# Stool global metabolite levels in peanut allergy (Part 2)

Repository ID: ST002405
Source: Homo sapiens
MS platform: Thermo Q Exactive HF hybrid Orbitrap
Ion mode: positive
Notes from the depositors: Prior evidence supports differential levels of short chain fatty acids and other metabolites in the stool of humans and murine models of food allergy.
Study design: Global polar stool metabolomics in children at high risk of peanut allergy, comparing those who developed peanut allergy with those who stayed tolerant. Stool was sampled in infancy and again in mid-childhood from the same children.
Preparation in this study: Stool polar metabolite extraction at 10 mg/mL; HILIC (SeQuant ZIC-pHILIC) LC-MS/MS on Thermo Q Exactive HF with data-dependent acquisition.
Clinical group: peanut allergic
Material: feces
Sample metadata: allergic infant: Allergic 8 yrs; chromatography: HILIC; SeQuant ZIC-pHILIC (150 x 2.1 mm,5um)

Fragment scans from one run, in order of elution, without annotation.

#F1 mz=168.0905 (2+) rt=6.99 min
78.967=6
79.055=3
93.070=3
103.055=17
104.058=6
105.061=14
120.012=3
120.081=100
121.085=29
122.060=3
122.088=80
133.056=4
140.071=3
151.065=4
168.090=13

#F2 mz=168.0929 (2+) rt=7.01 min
78.968=4
79.055=3
93.070=3
103.055=17
104.058=5
105.062=12
120.081=100
121.085=27
122.088=80
133.055=4
150.055=3
151.065=3
168.091=13

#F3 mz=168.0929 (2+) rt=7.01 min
78.968=5
93.070=2
103.055=15
104.058=5
105.061=14
120.081=100
121.085=24
122.088=78
133.055=4
150.055=2
151.065=3
168.090=13

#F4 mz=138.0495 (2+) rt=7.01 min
55.030=1
82.041=1
83.044=1
94.041=1
95.038=1
95.044=3
110.035=3
111.032=1
111.039=7
120.040=8
138.050=100

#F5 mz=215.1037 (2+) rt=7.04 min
55.055=9
70.066=28
72.082=64
107.061=3
116.071=100
133.076=3
137.071=5
151.087=2
161.071=4
169.098=3
179.082=7
197.092=13
215.103=43

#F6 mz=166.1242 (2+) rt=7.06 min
93.071=3
103.055=15
120.081=100
131.049=3

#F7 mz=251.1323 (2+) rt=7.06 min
55.055=3
72.082=7
73.085=3
84.081=3
87.032=6
131.058=2
169.106=3
186.113=5
187.116=35
205.127=19
215.111=29
233.121=100
251.133=10

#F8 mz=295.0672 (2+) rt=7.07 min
159.028=100
231.142=4
259.137=6
277.148=20

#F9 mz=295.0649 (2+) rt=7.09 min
159.028=100
231.142=3
259.137=5
277.148=17

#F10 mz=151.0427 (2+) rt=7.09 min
69.034=58
87.045=84
105.037=14
132.209=2
133.032=100

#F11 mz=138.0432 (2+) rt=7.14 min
55.030=15
56.034=9
82.040=13
83.038=8
83.044=20
93.028=7
94.041=17
95.038=14
95.044=48
110.035=31
111.032=15
111.039=99
120.040=100

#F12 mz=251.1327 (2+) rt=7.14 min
55.055=2
72.081=6
73.085=5
84.082=4
85.085=3
87.032=6
88.036=3
115.087=2
169.106=4
186.113=5
187.116=33
197.101=3
204.123=2
205.127=20
215.111=33
233.121=100
251.133=12

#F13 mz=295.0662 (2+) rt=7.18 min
159.028=100
231.142=2
259.137=3
277.148=12

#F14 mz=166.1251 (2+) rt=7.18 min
93.070=2
103.055=15
120.081=100
131.049=3

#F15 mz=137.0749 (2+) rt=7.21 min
55.030=15
82.041=22
94.041=49
110.035=100
119.035=89

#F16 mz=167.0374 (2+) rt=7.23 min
57.034=3
65.006=3
94.074=2
103.039=8
103.055=3
104.058=17
120.081=14
121.032=7
121.085=100
132.053=3
150.064=2

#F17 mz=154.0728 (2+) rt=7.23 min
84.082=7
88.022=6
110.035=5
119.036=4
123.068=7
136.076=3
137.046=100

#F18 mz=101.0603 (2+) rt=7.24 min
55.055=100
59.050=36
72.239=2
72.276=2
72.317=2
72.322=3
72.415=2
75.384=3
75.433=3
75.532=2
78.696=2
78.742=3
78.749=2
78.854=2
82.226=2
82.232=2
82.401=2
83.050=22
86.163=2
92.205=2
94.450=2
96.216=2
101.060=41

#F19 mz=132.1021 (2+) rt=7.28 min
86.097=100
132.102=10

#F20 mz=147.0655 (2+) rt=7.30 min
54.124=5
57.034=8
58.932=6
59.050=6
61.029=6
64.928=25
72.410=6
75.505=7
75.510=5
77.939=7
78.796=6
78.828=7
78.835=7
82.364=6
82.369=7
82.376=6
83.050=11
85.029=100
86.103=6
86.115=7
86.149=6
86.156=6
86.163=6
86.236=6
86.358=9
90.240=6
90.247=6
94.706=5
96.220=7
99.223=6
99.555=6
107.875=6
111.045=22
118.283=5
123.965=64
138.558=5

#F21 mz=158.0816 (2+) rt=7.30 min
55.019=3
56.050=6
60.045=3
68.050=30
70.066=16
70.691=2
71.050=11
84.082=3
88.076=9
94.066=3
98.061=37
99.056=2
107.872=2
112.076=100
112.113=2
116.071=66
140.071=9
158.081=61

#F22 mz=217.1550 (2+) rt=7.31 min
56.050=11
70.066=41
71.050=2
74.061=39
84.045=3
84.081=81
116.071=100
129.104=5
130.086=5
144.081=3
147.113=4
154.123=67
171.149=9
176.092=3
199.108=12
217.155=34

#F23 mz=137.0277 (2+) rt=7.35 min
55.030=17
82.041=22
94.041=49
110.035=100
119.036=92

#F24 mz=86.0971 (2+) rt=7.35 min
54.304=4
58.066=16
66.798=4
66.937=4
69.071=6
69.682=4
70.692=4
72.566=5
72.569=6
72.593=5
72.617=5
72.690=4
75.588=4
75.611=4
75.819=5
77.943=3
79.013=6
79.067=4
82.564=5
86.097=100

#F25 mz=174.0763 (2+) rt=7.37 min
55.055=4
56.050=3
60.045=5
74.061=4
82.066=30
84.045=34
86.061=3
86.097=5
87.100=6
101.060=5
110.061=7
114.055=4
128.071=27
128.107=5
132.102=3
133.106=5
156.066=100
156.102=18
174.076=60

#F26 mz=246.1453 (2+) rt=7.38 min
55.055=7
56.050=11
61.029=2
72.082=64
77.936=3
77.991=2
77.996=3
78.001=2
81.497=3
81.501=2
83.061=25
84.045=54
85.225=2
86.097=8
98.177=2
101.072=8
107.872=2
118.086=21
121.776=2
129.103=7
130.050=11
132.103=3
147.076=45
168.085=6
182.129=4
183.113=53
192.085=3
200.128=10
210.095=6
211.108=4
218.139=3
228.106=8
228.135=100
228.161=3
229.118=61
246.144=21

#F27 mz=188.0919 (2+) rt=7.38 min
55.055=15
56.050=12
58.066=4
60.045=16
67.055=4
70.066=10
71.069=4
72.325=3
75.382=3
78.644=2
78.847=3
81.034=8
82.066=9
82.228=3
83.050=22
86.097=4
86.119=2
90.023=3
96.219=3
98.061=3
100.076=18
101.060=20
110.061=4
111.045=3
116.070=18
117.075=31
128.071=16
128.632=3
129.055=3
142.086=54
146.061=3
146.081=100
153.325=4
170.081=17
184.467=3
188.092=49

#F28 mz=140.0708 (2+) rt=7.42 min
78.973=1
82.545=1
86.311=1
86.338=1
86.364=1
96.045=46
96.222=1
107.877=1
140.071=100
159.063=1

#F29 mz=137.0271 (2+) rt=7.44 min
55.019=12
55.030=14
65.006=5
67.030=6
73.029=9
82.041=22
92.025=6
94.041=46
110.035=100
119.036=85

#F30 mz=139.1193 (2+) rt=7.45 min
79.055=2
81.045=7
92.111=100
93.070=2
122.071=5
139.119=4

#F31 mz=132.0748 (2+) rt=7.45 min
58.066=3
59.074=2
86.097=100

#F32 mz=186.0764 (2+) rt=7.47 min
80.050=5
82.066=6
84.081=3
87.056=4
94.066=4
96.045=7
108.044=2
109.053=15
110.060=6
122.060=73
124.040=3
125.047=6
126.055=4
128.071=9
138.055=40
144.066=6
150.055=17
168.065=34
186.073=100

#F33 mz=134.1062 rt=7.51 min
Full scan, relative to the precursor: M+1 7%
58.066=3
77.940=3
86.097=100
87.100=17
88.104=30
107.873=2
134.107=23

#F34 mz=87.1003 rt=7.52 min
56.728=7
60.234=9
69.544=8
75.610=9
78.749=10
87.100=100

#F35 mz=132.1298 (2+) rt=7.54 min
58.066=3
59.074=2
86.097=100

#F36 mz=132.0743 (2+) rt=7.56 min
58.066=4
59.074=2
86.097=100

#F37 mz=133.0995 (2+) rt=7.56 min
58.066=2
86.097=23
87.100=100

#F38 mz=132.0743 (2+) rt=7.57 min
58.066=3
59.074=2
86.097=100

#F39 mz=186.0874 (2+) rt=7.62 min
67.055=1
69.035=1
69.046=2
72.045=2
78.864=2
80.050=4
81.034=2
82.066=1
82.408=1
84.045=2
87.056=8
94.066=3
96.045=8
97.029=2
98.061=3
109.053=10
110.061=2
115.050=3
122.060=39
124.040=2
125.047=3
126.055=8
138.055=42
140.071=1
140.082=5
144.066=11
150.055=9
158.092=4
168.065=22
186.091=100

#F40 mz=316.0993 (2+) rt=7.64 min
83.011=1
113.021=1
128.107=1
208.059=3
226.069=9
244.079=7
298.089=3
316.100=100
